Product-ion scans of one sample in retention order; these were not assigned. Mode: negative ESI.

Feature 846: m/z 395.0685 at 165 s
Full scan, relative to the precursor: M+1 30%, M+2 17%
83.9874,9
84.1003,8
204.1513,8
205.0199,42
247.0314,100
308.9189,10
395.0721,15

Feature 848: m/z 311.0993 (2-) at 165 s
61.6292,3
89.0414,63
92.1596,3
99.2901,3
118.2182,3
149.0081,13
221.0485,25
223.0275,12
279.0349,22
285.1313,3
295.0657,5
297.0447,6
311.0993,100

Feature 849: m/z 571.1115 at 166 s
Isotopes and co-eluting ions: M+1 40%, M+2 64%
113.9084,80
152.0368,79
153.9084,93
154.9999,100
234.2369,80
324.1977,81

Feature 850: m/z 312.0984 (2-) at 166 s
58.3162,3
74.9893,13
89.0414,27
91.0207,100
92.1587,8
93.0000,16
201.2646,5
222.0503,11
240.7406,5
274.7599,4
312.1001,35
323.5855,4

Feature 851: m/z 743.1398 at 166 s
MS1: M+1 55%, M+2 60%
62.9617,20
83.0971,26
89.0415,61
490.9995,100
544.0266,26
608.5093,25
653.0862,49

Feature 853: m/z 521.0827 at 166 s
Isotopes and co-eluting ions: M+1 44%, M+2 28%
59.0124,26
89.0413,78
266.9640,4
281.0156,10
282.9962,28
299.0271,14
339.0048,6
340.9830,100
342.9612,7
371.0660,59
398.9719,16
415.0029,25
431.0324,51
445.0865,6
449.0402,4
461.1155,9
505.0527,11
521.0828,76

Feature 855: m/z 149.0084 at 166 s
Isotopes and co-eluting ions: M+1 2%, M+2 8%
74.9893,8
92.9999,7
149.0085,100

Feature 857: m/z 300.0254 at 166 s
149.0088,10
150.0084,11
231.0430,6
267.9848,8
283.9948,100
296.7547,7

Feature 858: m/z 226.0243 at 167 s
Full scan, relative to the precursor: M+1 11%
70.9762,1
74.9892,3
76.9861,1
92.9997,2
93.9995,1
94.9967,1
150.0078,2
151.0057,1
152.0058,1
193.1140,1
209.9752,1
209.9940,2
226.0256,100

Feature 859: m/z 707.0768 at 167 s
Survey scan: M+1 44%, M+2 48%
102.9245,11
162.8143,12
304.9213,12
337.3748,11
376.1729,13
490.9995,100

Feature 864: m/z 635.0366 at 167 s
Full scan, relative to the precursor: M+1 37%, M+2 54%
50.0425,4
82.8856,4
335.4061,5
369.3402,5
418.9022,6
418.9596,100
490.9974,10
509.0118,8

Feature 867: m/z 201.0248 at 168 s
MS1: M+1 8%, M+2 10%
59.0124,100
157.0348,5
159.0139,4
201.0248,11

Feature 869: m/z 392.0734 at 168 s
182.1091,17
209.9751,25
210.9729,31
283.9964,23
284.9933,33
285.9934,72
300.0272,62
301.0242,58
302.0235,100

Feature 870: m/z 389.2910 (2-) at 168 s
59.0124,18
149.0087,4
208.9758,36
266.9639,11
282.9952,64
299.0265,100
300.0273,4
301.0059,9
373.0460,6

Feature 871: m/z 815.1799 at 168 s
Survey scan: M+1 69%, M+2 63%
69.0540,20
89.0415,100
110.0380,28
202.0616,27
230.0998,23
379.6716,23
490.9985,62
563.0302,27
653.0963,38
684.5830,26
781.7338,22

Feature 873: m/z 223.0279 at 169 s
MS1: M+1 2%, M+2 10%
74.9893,7
93.0000,3
149.0087,4
206.9964,2
223.0280,100

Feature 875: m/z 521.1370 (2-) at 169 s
59.0124,43
89.0414,97
264.9885,5
281.0161,20
282.9956,30
299.0266,22
339.0031,10
340.9827,100
342.9617,10
355.0335,6
371.0660,85
389.0746,5
398.9712,17
415.0039,21
431.0331,51
445.0850,13
461.1161,11
505.0505,6

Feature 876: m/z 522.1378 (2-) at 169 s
59.0124,55
89.0414,92
281.0163,9
282.0173,14
282.9954,21
283.9960,20
300.0272,13
340.0037,10
340.9820,45
341.9828,85
371.0666,23
372.0674,100
399.9702,18
416.0010,25
431.0332,12
432.0326,51
446.0836,11
462.1173,15

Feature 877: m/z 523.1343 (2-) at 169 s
59.0124,49
89.0414,100
91.0382,15
284.9925,18
301.0234,14
340.9790,28
341.9823,20
342.9838,78
344.9589,10
371.0687,21
372.0652,14
373.0643,86
400.9687,21
416.9981,26
433.0305,50
451.0335,15
463.1157,16
507.0522,12

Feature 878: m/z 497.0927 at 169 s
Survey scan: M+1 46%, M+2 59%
50.0012,75
83.0413,87
91.9089,73
139.1449,89
290.1594,100

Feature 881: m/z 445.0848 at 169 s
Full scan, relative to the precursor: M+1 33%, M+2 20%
89.0414,100
282.9948,13
339.0034,10
355.0349,42
357.0136,7
445.0844,44

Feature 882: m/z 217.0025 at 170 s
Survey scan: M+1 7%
59.0124,100
99.8734,3
174.9916,39
217.0024,16

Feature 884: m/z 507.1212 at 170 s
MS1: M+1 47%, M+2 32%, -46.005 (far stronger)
69.0794,3
89.0413,62
116.8594,4
187.8049,4
280.1599,4
281.0157,25
282.9961,7
299.0259,8
339.0027,13
355.0363,6
357.0181,5
371.0662,100
411.2706,4
416.9839,10
445.0849,11
461.1147,21

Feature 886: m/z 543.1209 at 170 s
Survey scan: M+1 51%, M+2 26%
89.0415,61
273.8686,8
281.0168,21
339.0038,18
355.0334,8
371.0663,100
445.0850,10
461.1155,8

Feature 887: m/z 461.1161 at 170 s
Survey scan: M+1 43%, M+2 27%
89.0414,97
223.0278,3
264.9852,4
281.0156,35
282.9958,8
339.0038,24
355.0351,9
371.0660,100
445.0859,10
461.1150,3

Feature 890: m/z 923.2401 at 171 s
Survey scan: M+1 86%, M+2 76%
89.0414,53
281.0161,22
282.9951,10
299.0274,13
339.0027,10
355.0352,5
371.0660,100
445.0853,12
461.1163,29

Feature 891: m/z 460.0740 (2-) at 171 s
89.0414,90
264.9848,4
281.0158,33
282.9940,7
339.0042,18
355.0344,5
371.0660,100
445.0851,7

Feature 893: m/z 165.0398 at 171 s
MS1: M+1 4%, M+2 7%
74.9893,7
91.0207,4
93.0000,6
149.0085,100
165.0399,16

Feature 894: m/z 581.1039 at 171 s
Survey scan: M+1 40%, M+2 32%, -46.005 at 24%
59.0124,35
89.0415,28
225.0069,17
254.0327,13
282.9953,25
299.0249,57
340.9829,61
415.0009,16
431.0322,33
490.9998,100
521.0840,82
523.2245,13

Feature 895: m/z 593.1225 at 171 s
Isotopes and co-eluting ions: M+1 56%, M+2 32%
89.0414,100
157.8392,5
189.9912,6
207.2197,5
259.1803,6
311.1624,6
340.9833,29
342.9581,7
371.6884,5
406.8862,6
414.9998,13
431.0341,16
593.1237,50

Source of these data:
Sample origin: Homo sapiens
MS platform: Thermo Scientific Q Exactive Orbitrap
Method: lipidomics negative mode
Treatment: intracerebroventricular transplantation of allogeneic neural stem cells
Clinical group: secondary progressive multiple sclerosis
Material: cerebrospinal fluid
Time: run-in end (before transplantation)
This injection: time group: REND
Data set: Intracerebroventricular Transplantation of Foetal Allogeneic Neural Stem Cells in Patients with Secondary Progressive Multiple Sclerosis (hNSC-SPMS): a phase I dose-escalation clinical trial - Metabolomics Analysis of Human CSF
